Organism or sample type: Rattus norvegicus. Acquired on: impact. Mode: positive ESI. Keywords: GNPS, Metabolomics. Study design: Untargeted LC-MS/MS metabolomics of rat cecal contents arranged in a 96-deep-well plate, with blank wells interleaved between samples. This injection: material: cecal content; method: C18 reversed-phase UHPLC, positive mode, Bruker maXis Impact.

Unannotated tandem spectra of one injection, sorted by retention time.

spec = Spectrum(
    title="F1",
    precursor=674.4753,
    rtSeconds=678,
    msms=[
    (651.4179,55),
    (621.4032,80),
    (593.3681,60),
    (563.3649,80),
    (505.3225,99),
    (482.3016,61),
    (477.2899,55),
    (453.2858,65),
    (447.2841,85),
    (433.2700,53),
    (424.2651,89),
    (419.2537,71),
    (395.2464,79),
    (389.2422,80),
    (233.1713,67),
    (175.1300,60),
    (117.0893,100),
    (99.0795,58)
]
)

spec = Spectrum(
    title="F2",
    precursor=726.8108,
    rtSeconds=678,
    msms=[
    (726.8127,100),
    (709.4541,4),
    (677.7795,5),
    (526.3351,3),
    (505.3192,3),
    (482.3057,5),
    (468.2875,3),
    (463.2794,3),
    (447.2834,4),
    (446.2742,3),
    (424.2688,3),
    (417.2588,3),
    (410.2495,4),
    (175.1309,4),
    (117.0889,5),
    (115.0744,4),
    (99.0793,4),
    (87.0422,4)
]
)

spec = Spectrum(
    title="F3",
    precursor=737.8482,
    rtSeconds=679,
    msms=[
    (736.1469,96),
    (735.8060,70),
    (735.4746,75),
    (679.4479,55),
    (563.3615,37),
    (548.3473,60),
    (519.3273,44),
    (505.3250,74),
    (467.2995,57),
    (461.2807,40),
    (447.2851,53),
    (438.2801,44),
    (409.2585,62),
    (233.1683,44),
    (175.1282,74),
    (157.1004,41),
    (117.0891,100),
    (99.0797,67)
]
)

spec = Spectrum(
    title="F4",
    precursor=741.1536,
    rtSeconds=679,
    msms=[
    (741.1541,100),
    (737.4823,4),
    (679.4429,4),
    (621.4064,5),
    (519.3240,3),
    (505.3277,5),
    (467.3010,4),
    (461.2831,4),
    (447.2850,4),
    (438.2775,3),
    (432.2624,4),
    (409.2569,3),
    (389.2430,5),
    (380.2394,4),
    (175.1292,3),
    (117.0897,6),
    (99.0793,4),
    (87.0437,4)
]
)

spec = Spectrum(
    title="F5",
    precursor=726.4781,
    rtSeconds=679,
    msms=[
    (726.4762,100),
    (723.4736,2),
    (681.4235,2),
    (679.4491,2),
    (677.4420,3),
    (665.4338,3),
    (651.4097,2),
    (621.4064,2),
    (505.3292,2),
    (447.2882,3),
    (438.2788,3),
    (431.2711,2),
    (424.2661,3),
    (409.2587,3),
    (391.2228,2),
    (175.1299,4),
    (117.0880,7),
    (99.0787,3)
]
)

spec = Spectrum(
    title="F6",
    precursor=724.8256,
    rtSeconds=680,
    msms=[
    (722.4730,50),
    (722.1371,58),
    (721.8005,86),
    (721.4711,67),
    (679.4417,52),
    (623.3835,40),
    (621.4084,63),
    (563.3597,47),
    (555.3527,35),
    (504.3190,40),
    (447.2843,65),
    (438.2777,37),
    (410.2481,51),
    (389.2454,49),
    (366.2229,38),
    (175.1295,73),
    (117.0885,100),
    (99.0789,55)
]
)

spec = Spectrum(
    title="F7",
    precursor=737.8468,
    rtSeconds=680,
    msms=[
    (736.1485,97),
    (735.4655,80),
    (725.4495,71),
    (679.4460,81),
    (621.4026,72),
    (519.3232,78),
    (505.3224,67),
    (490.3022,79),
    (447.2805,79),
    (432.2603,77),
    (389.2428,76),
    (186.1204,62),
    (175.1298,100),
    (157.1201,100),
    (151.0818,53),
    (117.0889,88),
    (115.0732,61),
    (99.0792,54)
]
)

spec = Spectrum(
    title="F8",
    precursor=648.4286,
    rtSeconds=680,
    msms=[
    (648.4286,100),
    (629.0857,4),
    (628.7438,6),
    (621.4049,7),
    (563.3606,5),
    (505.3256,6),
    (496.3148,5),
    (467.3006,5),
    (447.2843,6),
    (438.7768,3),
    (438.2805,6),
    (409.2563,4),
    (389.2406,5),
    (380.2403,3),
    (371.2368,3),
    (313.1874,3),
    (243.9366,3),
    (117.0901,6)
]
)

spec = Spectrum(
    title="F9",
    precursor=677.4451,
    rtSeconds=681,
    msms=[
    (677.4463,100),
    (665.4359,2),
    (651.4109,4),
    (621.4014,3),
    (563.3640,4),
    (549.3511,3),
    (505.3217,6),
    (453.2874,3),
    (447.2830,5),
    (433.2701,3),
    (424.2607,4),
    (419.2509,4),
    (409.2583,3),
    (389.2430,4),
    (175.1294,3),
    (157.1201,3),
    (117.0886,6),
    (99.0792,3)
]
)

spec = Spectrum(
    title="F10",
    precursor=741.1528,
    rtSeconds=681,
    msms=[
    (741.1526,100),
    (737.4864,5),
    (679.4438,4),
    (621.4102,4),
    (563.3632,4),
    (525.3389,3),
    (505.3269,4),
    (496.3158,3),
    (467.3009,3),
    (461.2846,4),
    (447.2818,4),
    (438.2795,5),
    (432.2596,3),
    (380.2399,3),
    (233.1689,3),
    (157.1203,3),
    (117.0887,6),
    (99.0797,4)
]
)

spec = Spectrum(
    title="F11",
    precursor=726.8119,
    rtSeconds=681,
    msms=[
    (726.8118,100),
    (723.4722,3),
    (679.4472,4),
    (621.4025,3),
    (563.3678,4),
    (526.3279,3),
    (505.3243,4),
    (497.3126,5),
    (468.2900,4),
    (467.3008,3),
    (447.2804,4),
    (446.2775,3),
    (439.2727,4),
    (433.2659,3),
    (388.2336,3),
    (186.1202,3),
    (175.1302,3),
    (117.0888,5)
]
)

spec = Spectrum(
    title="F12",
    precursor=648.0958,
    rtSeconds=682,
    msms=[
    (648.0953,100),
    (622.4052,3),
    (621.4043,7),
    (563.3641,5),
    (505.3227,5),
    (496.3247,5),
    (467.3003,5),
    (447.2842,9),
    (438.7847,4),
    (438.2790,4),
    (409.7604,3),
    (409.2606,6),
    (389.2444,5),
    (380.2407,3),
    (233.1701,3),
    (175.1297,5),
    (117.0878,5),
    (115.0751,4)
]
)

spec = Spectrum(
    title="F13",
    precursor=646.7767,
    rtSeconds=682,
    msms=[
    (644.0906,59),
    (643.7605,75),
    (643.4247,75),
    (621.4009,90),
    (563.3644,68),
    (505.3214,81),
    (496.3231,40),
    (467.3027,58),
    (447.2794,100),
    (438.7862,44),
    (438.2819,53),
    (409.2632,57),
    (389.2410,75),
    (380.2379,65),
    (351.2200,36),
    (313.1942,44),
    (175.1301,36),
    (117.0882,67)
]
)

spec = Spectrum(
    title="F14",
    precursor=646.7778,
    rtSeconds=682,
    msms=[
    (644.0933,35),
    (643.7576,72),
    (621.4055,91),
    (563.3655,93),
    (525.3463,37),
    (505.3228,68),
    (496.3214,45),
    (467.2984,79),
    (448.2856,39),
    (447.2837,100),
    (438.7788,34),
    (438.2785,71),
    (409.2602,68),
    (389.2429,97),
    (380.2382,46),
    (331.2024,37),
    (175.1290,56),
    (117.0886,71)
]
)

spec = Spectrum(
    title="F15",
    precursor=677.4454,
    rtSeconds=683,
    msms=[
    (677.4438,100),
    (651.4081,3),
    (593.3710,3),
    (563.3654,4),
    (505.3175,3),
    (477.2974,3),
    (447.2791,5),
    (438.2796,3),
    (424.2681,4),
    (419.2522,3),
    (409.2604,4),
    (389.2467,3),
    (380.2395,3),
    (375.2216,2),
    (361.2086,3),
    (186.1214,2),
    (175.1289,5),
    (117.0903,6)
]
)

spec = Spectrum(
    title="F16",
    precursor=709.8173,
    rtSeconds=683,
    msms=[
    (707.8021,40),
    (707.4629,80),
    (707.1333,100),
    (706.7947,80),
    (679.4425,66),
    (621.4202,45),
    (563.3631,38),
    (505.3196,71),
    (475.2955,58),
    (467.3007,47),
    (447.2861,47),
    (446.2754,44),
    (405.2363,48),
    (389.2420,42),
    (233.1702,45),
    (175.1290,63),
    (133.0843,40),
    (117.0879,77)
]
)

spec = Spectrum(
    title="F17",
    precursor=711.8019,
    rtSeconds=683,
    msms=[
    (711.8029,100),
    (709.4531,3),
    (695.4409,3),
    (679.4435,3),
    (563.3646,3),
    (533.3360,3),
    (505.3250,4),
    (504.3210,2),
    (467.2970,3),
    (463.2787,3),
    (447.2817,2),
    (446.2771,2),
    (424.2604,3),
    (402.2520,3),
    (389.2442,4),
    (175.1305,3),
    (157.1189,3),
    (117.0899,5)
]
)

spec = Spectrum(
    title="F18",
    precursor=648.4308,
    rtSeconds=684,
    msms=[
    (648.4302,100),
    (621.4064,6),
    (563.3640,6),
    (554.3607,2),
    (525.3417,2),
    (505.3257,6),
    (496.3258,3),
    (467.8022,2),
    (467.3009,5),
    (447.2838,6),
    (438.2823,5),
    (409.2619,5),
    (390.2432,2),
    (389.2435,5),
    (380.2383,3),
    (313.1901,2),
    (175.1283,3),
    (117.0892,3)
]
)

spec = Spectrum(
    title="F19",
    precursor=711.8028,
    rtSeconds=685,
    msms=[
    (711.8027,100),
    (695.4408,3),
    (679.4478,3),
    (621.4019,2),
    (563.3666,3),
    (505.3259,3),
    (504.3139,2),
    (496.3236,3),
    (475.2944,3),
    (463.2804,3),
    (453.2858,2),
    (447.2840,4),
    (446.2768,3),
    (433.2679,2),
    (405.2407,2),
    (389.2447,3),
    (157.1206,2),
    (117.0889,4)
]
)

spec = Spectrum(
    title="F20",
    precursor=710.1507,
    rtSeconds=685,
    msms=[
    (707.4606,53),
    (707.1369,58),
    (706.7985,54),
    (563.3663,50),
    (505.3254,61),
    (475.7973,52),
    (475.2976,69),
    (447.2824,66),
    (446.2767,64),
    (438.2801,54),
    (433.2707,51),
    (417.2578,58),
    (409.2591,58),
    (405.2387,50),
    (388.2324,76),
    (233.1701,59),
    (175.1299,54),
    (117.0889,100)
]
)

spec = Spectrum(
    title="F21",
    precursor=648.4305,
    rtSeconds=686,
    msms=[
    (648.4307,100),
    (621.4053,7),
    (563.3658,4),
    (525.3426,2),
    (505.3269,5),
    (496.3209,3),
    (467.3033,4),
    (447.2845,7),
    (438.7827,3),
    (438.2813,5),
    (409.2622,4),
    (389.2449,5),
    (380.2377,3),
    (371.2340,2),
    (351.2188,2),
    (331.2023,2),
    (313.1920,2),
    (117.0891,4)
]
)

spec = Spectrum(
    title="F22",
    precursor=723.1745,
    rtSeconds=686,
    msms=[
    (721.4670,54),
    (721.1394,51),
    (679.4435,72),
    (621.4078,51),
    (563.3642,69),
    (505.3236,59),
    (468.2898,51),
    (449.2637,54),
    (447.2831,71),
    (439.2697,94),
    (438.2775,70),
    (391.2196,52),
    (389.2457,71),
    (380.2382,62),
    (177.1122,68),
    (175.1308,56),
    (157.1172,63),
    (117.0889,100)
]
)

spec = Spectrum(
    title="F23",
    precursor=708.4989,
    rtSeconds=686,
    msms=[
    (679.4469,54),
    (637.4016,49),
    (621.4091,66),
    (563.3647,69),
    (505.3213,59),
    (504.3176,51),
    (475.2974,51),
    (447.2832,75),
    (446.2784,49),
    (438.2812,55),
    (417.2570,52),
    (409.2567,52),
    (405.2397,51),
    (389.2447,59),
    (175.1300,74),
    (157.1163,53),
    (133.0835,52),
    (117.0890,100)
]
)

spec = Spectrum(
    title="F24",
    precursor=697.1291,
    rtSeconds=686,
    msms=[
    (697.1266,100),
    (679.4498,4),
    (651.4210,3),
    (593.3706,3),
    (563.3669,3),
    (505.3245,6),
    (477.2912,3),
    (467.8006,3),
    (453.2798,4),
    (447.2797,6),
    (424.7666,3),
    (424.2660,3),
    (419.2504,5),
    (226.9509,5),
    (175.1304,4),
    (158.9615,4),
    (157.1189,5),
    (117.0901,5)
]
)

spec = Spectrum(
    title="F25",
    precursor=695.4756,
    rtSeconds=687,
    msms=[
    (693.4576,37),
    (693.1191,37),
    (692.7909,100),
    (692.4600,84),
    (692.1222,63),
    (651.4202,34),
    (648.4261,57),
    (563.3693,35),
    (482.3060,39),
    (477.2981,49),
    (453.2829,40),
    (447.2841,41),
    (424.2673,47),
    (419.2544,53),
    (366.2249,37),
    (190.8990,53),
    (157.1205,37),
    (117.0906,55)
]
)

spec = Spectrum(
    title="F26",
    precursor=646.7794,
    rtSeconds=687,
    msms=[
    (621.4066,85),
    (563.3636,92),
    (525.3387,30),
    (505.3242,84),
    (496.3204,56),
    (467.8026,30),
    (467.3026,68),
    (447.2836,100),
    (438.2781,65),
    (409.2605,89),
    (389.2438,91),
    (380.2398,55),
    (371.2341,34),
    (331.2010,34),
    (313.1925,41),
    (233.1706,32),
    (175.1301,38),
    (117.0890,52)
]
)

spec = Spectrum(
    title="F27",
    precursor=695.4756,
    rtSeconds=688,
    msms=[
    (693.1177,44),
    (692.7900,42),
    (692.4574,100),
    (692.1196,83),
    (679.4474,50),
    (651.4100,36),
    (648.0999,36),
    (621.4017,54),
    (511.3223,41),
    (505.3185,44),
    (482.3026,34),
    (477.2941,53),
    (453.2877,45),
    (447.2862,45),
    (424.2650,42),
    (380.2398,42),
    (175.1289,47),
    (117.0884,53)
]
)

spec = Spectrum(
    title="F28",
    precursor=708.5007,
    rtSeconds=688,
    msms=[
    (679.4432,74),
    (621.4061,83),
    (563.3644,68),
    (521.3166,61),
    (505.3268,64),
    (504.3169,79),
    (496.3220,52),
    (475.2967,56),
    (447.2824,89),
    (446.2766,59),
    (417.2593,60),
    (409.2581,64),
    (405.2368,62),
    (389.2455,52),
    (388.2373,63),
    (175.1311,80),
    (157.1194,51),
    (117.0883,100)
]
)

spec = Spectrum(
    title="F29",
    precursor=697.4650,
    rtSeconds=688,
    msms=[
    (697.4613,100),
    (679.4432,6),
    (621.4130,5),
    (569.3673,4),
    (505.3253,6),
    (482.3044,8),
    (453.2883,5),
    (447.2845,10),
    (424.2637,6),
    (419.2581,5),
    (409.2626,5),
    (395.2436,4),
    (389.2449,5),
    (380.2406,6),
    (233.1703,5),
    (226.9462,4),
    (158.9619,5),
    (117.0892,9)
]
)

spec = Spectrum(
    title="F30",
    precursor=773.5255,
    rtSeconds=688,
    msms=[
    (771.1686,29),
    (770.8358,41),
    (770.5010,100),
    (770.1661,78),
    (769.8302,29),
    (739.4714,26),
    (726.4759,42),
    (726.1467,48),
    (695.4492,36),
    (533.3384,36),
    (482.2996,35),
    (233.1705,27),
    (177.1091,27),
    (175.1284,36),
    (162.9927,30),
    (157.1199,41),
    (133.0842,29),
    (117.0874,45)
]
)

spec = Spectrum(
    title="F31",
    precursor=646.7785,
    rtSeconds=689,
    msms=[
    (621.4058,74),
    (563.3655,74),
    (525.3411,32),
    (505.3248,74),
    (496.3215,53),
    (467.7994,31),
    (467.3002,56),
    (447.2836,100),
    (438.2796,56),
    (409.7597,31),
    (409.2603,69),
    (389.2424,67),
    (380.7389,28),
    (380.2380,47),
    (351.2180,38),
    (186.1195,31),
    (175.1308,57),
    (117.0886,54)
]
)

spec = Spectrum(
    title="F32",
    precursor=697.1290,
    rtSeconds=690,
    msms=[
    (697.1286,100),
    (679.4453,2),
    (651.4202,3),
    (621.4053,2),
    (563.3679,2),
    (511.3244,3),
    (505.3223,3),
    (482.3060,2),
    (467.3004,3),
    (453.2844,3),
    (447.2854,3),
    (438.2818,4),
    (424.2669,4),
    (419.2525,2),
    (395.2482,3),
    (389.2429,3),
    (175.1299,3),
    (117.0896,3)
]
)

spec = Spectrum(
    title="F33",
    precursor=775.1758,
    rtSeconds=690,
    msms=[
    (775.1765,100),
    (767.5094,3),
    (726.4806,3),
    (726.1482,5),
    (577.3535,4),
    (511.3195,3),
    (504.3138,3),
    (497.3171,4),
    (410.2533,3),
    (402.2524,3),
    (366.2284,3),
    (359.2109,3),
    (177.1127,4),
    (175.1303,5),
    (157.1187,3),
    (117.0894,4),
    (99.0798,3),
    (89.0588,3)
]
)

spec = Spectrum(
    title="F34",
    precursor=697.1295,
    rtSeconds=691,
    msms=[
    (697.1287,100),
    (679.4504,3),
    (621.4096,3),
    (563.3662,3),
    (505.3299,3),
    (482.3068,3),
    (467.3010,3),
    (453.2854,3),
    (447.2868,3),
    (438.2799,3),
    (424.2625,3),
    (419.2541,3),
    (409.2567,3),
    (395.2441,4),
    (389.2418,3),
    (175.1314,3),
    (117.0893,3),
    (99.0801,3)
]
)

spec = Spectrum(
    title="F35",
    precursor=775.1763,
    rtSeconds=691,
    msms=[
    (775.1785,100),
    (726.8250,3),
    (483.2952,2),
    (482.3004,2),
    (477.2946,2),
    (468.2890,3),
    (447.2861,3),
    (446.2809,2),
    (439.2758,2),
    (431.2706,2),
    (380.2431,3),
    (186.1219,3),
    (173.0954,3),
    (157.1167,4),
    (133.0842,4),
    (117.0887,4),
    (99.0788,4),
    (89.0593,2)
]
)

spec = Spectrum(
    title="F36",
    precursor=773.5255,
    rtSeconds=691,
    msms=[
    (770.8349,42),
    (770.5013,52),
    (726.1395,44),
    (541.3347,31),
    (483.2963,36),
    (454.2773,38),
    (446.2758,33),
    (425.2508,34),
    (417.2588,46),
    (375.2262,35),
    (226.9483,42),
    (175.1311,68),
    (157.1200,100),
    (133.0849,48),
    (117.0903,96),
    (115.0751,34),
    (99.0788,37),
    (89.0583,35)
]
)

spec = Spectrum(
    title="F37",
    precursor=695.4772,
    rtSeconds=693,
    msms=[
    (679.4439,76),
    (651.4169,80),
    (621.4086,80),
    (593.3788,78),
    (535.3378,71),
    (511.3289,68),
    (482.3074,79),
    (477.2943,69),
    (453.2860,98),
    (447.2845,100),
    (438.2818,84),
    (419.2534,64),
    (409.2614,64),
    (395.2450,72),
    (389.2437,79),
    (233.1711,75),
    (175.1296,77),
    (117.0892,98)
]
)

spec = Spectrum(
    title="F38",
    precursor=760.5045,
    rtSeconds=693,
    msms=[
    (760.5013,100),
    (723.4767,3),
    (712.1321,4),
    (711.7979,4),
    (711.4720,5),
    (679.4450,3),
    (593.3820,3),
    (533.3424,3),
    (475.2925,3),
    (453.2839,3),
    (446.2755,3),
    (405.2365,3),
    (395.2421,3),
    (233.1676,3),
    (175.1299,5),
    (157.1178,3),
    (117.0892,6),
    (99.0791,5)
]
)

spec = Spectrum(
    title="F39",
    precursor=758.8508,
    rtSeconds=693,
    msms=[
    (756.9859,38),
    (756.4893,39),
    (756.1680,66),
    (755.8342,84),
    (755.4965,100),
    (739.4705,33),
    (712.1400,36),
    (711.4744,30),
    (695.4395,33),
    (665.4334,36),
    (504.8305,30),
    (424.2636,37),
    (233.1732,30),
    (186.1213,39),
    (175.1286,44),
    (157.1200,49),
    (117.0890,78),
    (99.0813,35)
]
)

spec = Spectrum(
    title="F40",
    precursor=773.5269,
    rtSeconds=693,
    msms=[
    (770.8391,44),
    (770.5001,100),
    (770.1736,78),
    (697.1309,66),
    (679.4536,58),
    (607.3970,57),
    (563.3655,69),
    (519.3314,59),
    (512.3187,47),
    (454.2829,76),
    (447.2882,51),
    (396.2394,55),
    (233.1698,44),
    (226.9486,51),
    (175.1305,85),
    (157.1198,77),
    (117.0885,84),
    (99.0785,53)
]
)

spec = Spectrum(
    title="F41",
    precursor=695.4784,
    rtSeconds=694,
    msms=[
    (679.4484,76),
    (651.4166,55),
    (621.4072,52),
    (593.3719,43),
    (563.3677,43),
    (535.3321,41),
    (511.3302,52),
    (505.3256,59),
    (482.3091,50),
    (477.2980,56),
    (447.2858,67),
    (438.2780,55),
    (424.2624,47),
    (419.2563,53),
    (361.2150,48),
    (186.1210,56),
    (175.1310,63),
    (117.0892,100)
]
)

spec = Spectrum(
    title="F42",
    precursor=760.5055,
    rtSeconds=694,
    msms=[
    (760.5021,100),
    (711.8009,3),
    (711.4705,3),
    (679.4455,3),
    (621.4083,2),
    (519.3226,3),
    (496.3154,3),
    (490.8070,2),
    (475.2968,3),
    (447.2858,4),
    (432.2664,3),
    (417.2550,2),
    (381.2296,3),
    (361.2148,2),
    (233.1698,2),
    (175.1302,5),
    (117.0897,5),
    (99.0802,2)
]
)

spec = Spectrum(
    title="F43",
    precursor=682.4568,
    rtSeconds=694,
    msms=[
    (682.4545,100),
    (679.4489,7),
    (621.4126,3),
    (563.3633,2),
    (505.3231,3),
    (491.3113,4),
    (489.3192,2),
    (467.2994,3),
    (460.2953,2),
    (447.2860,3),
    (433.2708,4),
    (431.2710,4),
    (409.2677,3),
    (402.2549,4),
    (389.2440,3),
    (375.2274,3),
    (373.2333,3),
    (117.0901,4)
]
)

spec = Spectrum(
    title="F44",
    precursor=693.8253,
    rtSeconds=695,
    msms=[
    (679.4496,91),
    (621.4088,61),
    (563.3671,67),
    (505.3275,92),
    (496.3262,55),
    (482.3067,65),
    (477.2950,65),
    (467.3008,64),
    (453.2859,71),
    (447.2864,98),
    (438.2813,56),
    (424.2665,73),
    (419.2554,59),
    (389.2403,65),
    (380.2376,63),
    (366.2296,55),
    (175.1311,100),
    (117.0901,86)
]
)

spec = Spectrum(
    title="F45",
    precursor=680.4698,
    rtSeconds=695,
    msms=[
    (678.6895,78),
    (678.4426,72),
    (678.1147,70),
    (677.7830,81),
    (677.4473,100),
    (621.4056,46),
    (563.3674,52),
    (549.3535,55),
    (518.3292,52),
    (505.3225,54),
    (491.3134,71),
    (467.3017,50),
    (447.2823,48),
    (438.2830,90),
    (433.2700,72),
    (409.2597,65),
    (117.0894,75),
    (87.0439,51)
]
)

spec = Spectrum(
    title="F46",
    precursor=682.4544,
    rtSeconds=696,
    msms=[
    (682.4546,100),
    (679.4523,5),
    (665.4387,4),
    (563.3691,3),
    (505.3260,4),
    (491.3133,3),
    (489.3138,4),
    (467.3000,3),
    (460.2927,4),
    (447.2853,4),
    (438.2844,3),
    (433.2695,3),
    (431.2713,4),
    (409.2615,3),
    (389.2459,4),
    (375.2325,3),
    (313.1942,3),
    (117.0891,4)
]
)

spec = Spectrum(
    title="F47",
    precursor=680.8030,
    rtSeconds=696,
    msms=[
    (678.4407,95),
    (665.4313,65),
    (621.4113,83),
    (563.3623,53),
    (549.3501,54),
    (505.3242,69),
    (491.3135,66),
    (447.2884,79),
    (438.2791,59),
    (433.2707,87),
    (431.2705,50),
    (409.2621,76),
    (402.2479,57),
    (389.2449,58),
    (375.2274,69),
    (313.1964,52),
    (175.1311,77),
    (117.0898,100)
]
)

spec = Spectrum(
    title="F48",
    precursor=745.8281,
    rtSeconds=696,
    msms=[
    (745.8264,100),
    (737.4828,3),
    (709.4639,3),
    (697.4673,5),
    (696.8014,4),
    (651.4187,3),
    (505.3224,3),
    (504.3213,3),
    (453.2899,3),
    (447.2922,3),
    (446.2794,3),
    (439.2734,3),
    (438.2771,6),
    (389.2432,3),
    (380.2390,3),
    (233.1719,3),
    (175.1304,4),
    (117.0904,6)
]
)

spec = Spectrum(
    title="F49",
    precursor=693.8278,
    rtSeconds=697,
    msms=[
    (679.4496,86),
    (651.4180,75),
    (540.3490,59),
    (535.3408,56),
    (511.3289,74),
    (482.3062,69),
    (477.2976,67),
    (453.2872,100),
    (447.2874,98),
    (438.2829,73),
    (424.2646,79),
    (419.2523,68),
    (409.2632,67),
    (395.2466,77),
    (389.2459,58),
    (175.1304,82),
    (117.0894,82),
    (99.0790,57)
]
)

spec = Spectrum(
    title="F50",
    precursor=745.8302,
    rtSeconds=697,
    msms=[
    (745.8301,100),
    (704.2004,3),
    (697.1224,4),
    (696.8007,3),
    (679.4507,3),
    (621.4072,3),
    (563.3632,3),
    (526.3293,3),
    (505.3300,3),
    (475.2970,3),
    (439.2752,4),
    (438.2812,3),
    (424.2701,3),
    (409.2620,3),
    (175.1317,3),
    (157.1216,3),
    (117.0901,6),
    (87.0437,3)
]
)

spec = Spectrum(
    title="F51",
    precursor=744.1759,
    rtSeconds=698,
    msms=[
    (741.8256,61),
    (741.4959,52),
    (741.1509,71),
    (740.8176,100),
    (737.4930,68),
    (709.4570,43),
    (681.4388,37),
    (497.3135,42),
    (475.2965,40),
    (447.2833,46),
    (438.2791,42),
    (410.2542,44),
    (233.1711,44),
    (175.1287,68),
    (157.1189,38),
    (117.0899,74),
    (115.0734,49),
    (99.0787,49)
]
)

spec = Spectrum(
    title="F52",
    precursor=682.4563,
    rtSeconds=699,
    msms=[
    (682.4560,100),
    (679.4534,4),
    (665.4337,3),
    (621.4084,3),
    (549.3535,2),
    (505.3263,2),
    (491.3152,3),
    (489.3139,3),
    (467.3037,3),
    (460.2984,3),
    (447.2843,3),
    (438.2820,3),
    (433.2687,4),
    (431.2734,3),
    (402.2538,3),
    (389.2437,3),
    (380.2394,2),
    (117.0907,3)
]
)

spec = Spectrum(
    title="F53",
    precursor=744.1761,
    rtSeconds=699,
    msms=[
    (741.4973,55),
    (741.1619,68),
    (740.8245,90),
    (739.4696,65),
    (737.4850,55),
    (696.7910,48),
    (679.4496,78),
    (526.3320,69),
    (505.3259,47),
    (504.3208,74),
    (497.3102,73),
    (468.2931,75),
    (446.2805,46),
    (175.1302,73),
    (157.1211,52),
    (117.0891,100),
    (115.0745,54),
    (99.0794,65)
]
)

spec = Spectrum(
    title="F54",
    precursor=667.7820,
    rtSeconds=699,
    msms=[
    (667.7789,100),
    (648.4289,5),
    (648.1003,5),
    (621.4078,6),
    (563.3712,5),
    (525.3420,3),
    (505.3286,7),
    (467.8024,4),
    (467.3038,8),
    (447.2845,10),
    (438.2827,8),
    (409.2687,6),
    (389.2457,5),
    (371.2331,4),
    (351.2224,3),
    (226.9480,6),
    (158.9610,5),
    (117.0896,6)
]
)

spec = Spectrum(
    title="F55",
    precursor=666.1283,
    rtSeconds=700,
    msms=[
    (663.7796,39),
    (663.4440,62),
    (663.1110,100),
    (662.7752,75),
    (621.4077,42),
    (563.3664,60),
    (505.3255,56),
    (496.3233,27),
    (467.3067,45),
    (447.2844,52),
    (438.2804,47),
    (409.2629,50),
    (389.2445,38),
    (226.9476,70),
    (215.1429,29),
    (175.1305,41),
    (158.9622,40),
    (117.0896,42)
]
)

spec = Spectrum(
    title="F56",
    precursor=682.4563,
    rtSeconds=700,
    msms=[
    (682.4564,100),
    (679.4479,4),
    (665.4337,3),
    (621.4055,3),
    (563.3636,3),
    (496.3262,3),
    (489.3151,3),
    (467.3038,3),
    (460.2966,4),
    (447.2860,4),
    (438.2832,3),
    (433.2696,4),
    (431.2700,3),
    (409.2579,3),
    (402.2547,3),
    (389.2473,3),
    (373.2302,3),
    (117.0893,4)
]
)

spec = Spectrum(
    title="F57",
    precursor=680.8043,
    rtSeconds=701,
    msms=[
    (665.4333,53),
    (621.4073,74),
    (607.3937,51),
    (563.3680,70),
    (505.3259,67),
    (491.3115,50),
    (489.3114,63),
    (460.2958,58),
    (447.2858,100),
    (433.2718,69),
    (431.2731,58),
    (409.2664,75),
    (402.2534,66),
    (389.2446,71),
    (380.2386,51),
    (375.2280,57),
    (373.2350,65),
    (117.0898,67)
]
)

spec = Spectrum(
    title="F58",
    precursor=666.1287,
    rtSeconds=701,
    msms=[
    (663.4418,56),
    (663.1116,59),
    (662.7761,54),
    (621.4086,70),
    (563.3663,86),
    (525.3416,65),
    (505.3275,91),
    (496.3206,58),
    (467.3046,94),
    (447.2885,91),
    (438.2802,83),
    (409.2607,100),
    (389.2466,70),
    (380.2417,60),
    (226.9484,50),
    (175.1301,76),
    (158.9626,53),
    (117.0909,77)
]
)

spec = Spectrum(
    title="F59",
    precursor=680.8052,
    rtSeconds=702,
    msms=[
    (665.4338,60),
    (621.4098,62),
    (607.3946,55),
    (563.3654,60),
    (491.3104,57),
    (489.3183,57),
    (467.3078,51),
    (460.2932,70),
    (447.2859,100),
    (438.2836,64),
    (433.2715,93),
    (431.2728,50),
    (409.2660,56),
    (389.2431,52),
    (380.2415,51),
    (375.2299,58),
    (373.2346,51),
    (117.0895,87)
]
)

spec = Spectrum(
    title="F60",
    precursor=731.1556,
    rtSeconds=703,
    msms=[
    (731.1540,100),
    (682.4534,4),
    (682.1237,4),
    (679.4476,3),
    (533.3430,3),
    (505.3278,4),
    (504.3157,3),
    (489.3123,3),
    (475.3027,3),
    (467.2997,3),
    (463.2806,2),
    (446.2845,3),
    (409.2579,3),
    (389.2455,4),
    (359.2138,3),
    (186.1205,3),
    (175.1315,4),
    (117.0897,3)
]
)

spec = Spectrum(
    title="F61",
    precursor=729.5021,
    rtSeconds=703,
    msms=[
    (726.8206,52),
    (726.4827,100),
    (682.7863,48),
    (637.4066,51),
    (621.4097,71),
    (505.3311,66),
    (475.8039,49),
    (475.2950,53),
    (467.3034,54),
    (447.2859,54),
    (409.2642,57),
    (389.2462,59),
    (226.9470,49),
    (186.1237,51),
    (175.1303,88),
    (157.1206,60),
    (117.0890,69),
    (99.0793,66)
]
)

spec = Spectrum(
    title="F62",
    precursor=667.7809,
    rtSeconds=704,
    msms=[
    (667.7814,100),
    (621.4116,6),
    (563.3688,4),
    (525.3476,3),
    (505.3276,5),
    (496.3244,3),
    (467.8002,3),
    (467.3021,4),
    (447.2854,7),
    (438.7840,3),
    (438.2835,6),
    (409.2630,6),
    (389.2458,6),
    (380.2411,4),
    (371.2382,3),
    (233.1722,2),
    (175.1296,4),
    (117.0901,5)
]
)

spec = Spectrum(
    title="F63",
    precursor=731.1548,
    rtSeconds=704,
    msms=[
    (731.1551,100),
    (679.4495,3),
    (621.4093,4),
    (563.3668,3),
    (562.3633,3),
    (533.3429,3),
    (505.3257,4),
    (504.3243,2),
    (475.2993,4),
    (467.3063,2),
    (447.2859,4),
    (446.2783,3),
    (417.2594,3),
    (405.2400,2),
    (226.9478,3),
    (175.1313,3),
    (157.1198,3),
    (99.0787,2)
]
)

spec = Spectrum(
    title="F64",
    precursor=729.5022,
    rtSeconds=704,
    msms=[
    (726.8218,53),
    (726.4805,73),
    (679.4516,58),
    (637.4049,50),
    (621.4105,53),
    (579.3637,44),
    (533.3384,49),
    (505.3275,47),
    (475.2998,57),
    (467.3036,63),
    (447.2854,78),
    (446.2759,45),
    (417.2618,57),
    (389.2478,49),
    (175.1323,70),
    (158.9633,53),
    (117.0910,100),
    (99.0797,45)
]
)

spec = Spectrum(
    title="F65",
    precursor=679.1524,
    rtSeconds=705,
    msms=[
    (665.4320,57),
    (621.4160,54),
    (607.3922,49),
    (563.3677,72),
    (505.3288,78),
    (491.3148,51),
    (467.3063,59),
    (460.2957,51),
    (447.2875,51),
    (438.2823,68),
    (433.2733,53),
    (431.2710,46),
    (402.2551,51),
    (389.2473,62),
    (380.2393,47),
    (375.2328,60),
    (175.1308,56),
    (117.0902,100)
]
)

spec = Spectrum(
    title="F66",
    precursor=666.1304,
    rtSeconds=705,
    msms=[
    (621.4090,71),
    (563.3699,73),
    (525.3441,34),
    (505.3310,76),
    (496.3257,36),
    (467.3039,47),
    (447.2857,100),
    (438.7846,39),
    (438.2839,70),
    (409.2631,59),
    (389.2447,79),
    (380.2409,41),
    (371.2365,38),
    (351.2205,33),
    (313.1941,33),
    (186.1217,37),
    (175.1309,45),
    (117.0901,63)
]
)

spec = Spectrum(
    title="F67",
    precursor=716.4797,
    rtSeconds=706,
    msms=[
    (716.4805,100),
    (697.1318,3),
    (679.4554,5),
    (668.1159,3),
    (667.7857,5),
    (667.4641,3),
    (651.4127,3),
    (621.4070,4),
    (540.3467,3),
    (505.3280,3),
    (482.8095,3),
    (453.2902,4),
    (424.2669,5),
    (409.2593,4),
    (395.2461,3),
    (389.2464,4),
    (117.0909,7),
    (99.0779,4)
]
)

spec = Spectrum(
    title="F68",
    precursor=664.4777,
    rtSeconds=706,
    msms=[
    (621.4117,71),
    (563.3666,53),
    (525.3459,30),
    (505.3282,74),
    (496.3239,48),
    (467.8062,32),
    (467.3050,58),
    (447.2863,100),
    (438.7856,37),
    (438.2827,74),
    (409.7639,35),
    (409.2620,65),
    (389.2455,68),
    (380.2401,45),
    (186.1228,35),
    (175.1302,36),
    (157.1007,36),
    (117.0898,55)
]
)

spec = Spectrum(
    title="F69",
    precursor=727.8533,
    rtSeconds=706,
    msms=[
    (682.4518,63),
    (621.4123,56),
    (563.3718,71),
    (562.3615,54),
    (505.3246,58),
    (504.3246,74),
    (475.3003,61),
    (467.3016,55),
    (447.2836,77),
    (446.2810,55),
    (438.2863,61),
    (417.2574,64),
    (405.2422,53),
    (388.2364,54),
    (175.1310,91),
    (157.1011,55),
    (117.0899,100),
    (87.0438,57)
]
)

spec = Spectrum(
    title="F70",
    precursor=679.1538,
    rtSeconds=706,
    msms=[
    (665.4358,71),
    (621.4078,52),
    (607.3925,49),
    (563.3682,56),
    (549.3552,52),
    (505.3252,68),
    (491.3172,59),
    (489.3187,50),
    (460.3022,68),
    (447.2833,82),
    (433.2726,75),
    (431.2775,64),
    (409.2614,65),
    (402.2549,61),
    (389.2472,56),
    (375.2304,52),
    (373.2301,44),
    (117.0899,100)
]
)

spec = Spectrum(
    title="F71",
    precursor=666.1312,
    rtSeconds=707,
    msms=[
    (621.4103,64),
    (563.3704,60),
    (525.3449,43),
    (505.3299,79),
    (496.3252,43),
    (467.8043,36),
    (467.3046,59),
    (447.2885,100),
    (438.7829,29),
    (438.2842,81),
    (409.7654,33),
    (409.2623,68),
    (389.2450,69),
    (380.2435,44),
    (351.2220,38),
    (313.1945,30),
    (175.1308,41),
    (117.0896,57)
]
)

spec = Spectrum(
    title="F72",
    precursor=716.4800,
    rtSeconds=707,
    msms=[
    (716.4809,100),
    (697.1306,3),
    (679.4551,4),
    (667.7841,4),
    (651.4196,3),
    (621.4133,4),
    (563.3691,4),
    (511.3324,3),
    (482.3095,4),
    (453.2903,5),
    (447.2876,5),
    (438.2808,5),
    (424.2660,4),
    (419.2552,4),
    (409.2610,4),
    (389.2442,3),
    (175.1306,3),
    (117.0908,4)
]
)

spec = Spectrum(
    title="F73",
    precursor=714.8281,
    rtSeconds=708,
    msms=[
    (711.8122,66),
    (711.4774,69),
    (709.4569,67),
    (668.1137,85),
    (667.7816,94),
    (667.4453,100),
    (621.4155,81),
    (593.3812,59),
    (505.3250,64),
    (453.2834,66),
    (447.2910,96),
    (438.2824,62),
    (419.2588,79),
    (395.2468,64),
    (233.1733,66),
    (175.1299,80),
    (157.1193,67),
    (117.0908,77)
]
)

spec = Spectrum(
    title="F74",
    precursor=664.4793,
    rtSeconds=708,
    msms=[
    (621.4099,97),
    (563.3695,79),
    (525.3427,42),
    (505.3272,87),
    (496.8260,40),
    (496.3228,67),
    (467.3046,60),
    (447.2872,100),
    (438.2828,90),
    (409.7637,34),
    (409.2636,80),
    (389.2464,83),
    (380.2428,69),
    (371.2395,44),
    (351.2218,34),
    (186.1218,43),
    (175.1317,51),
    (117.0903,77)
]
)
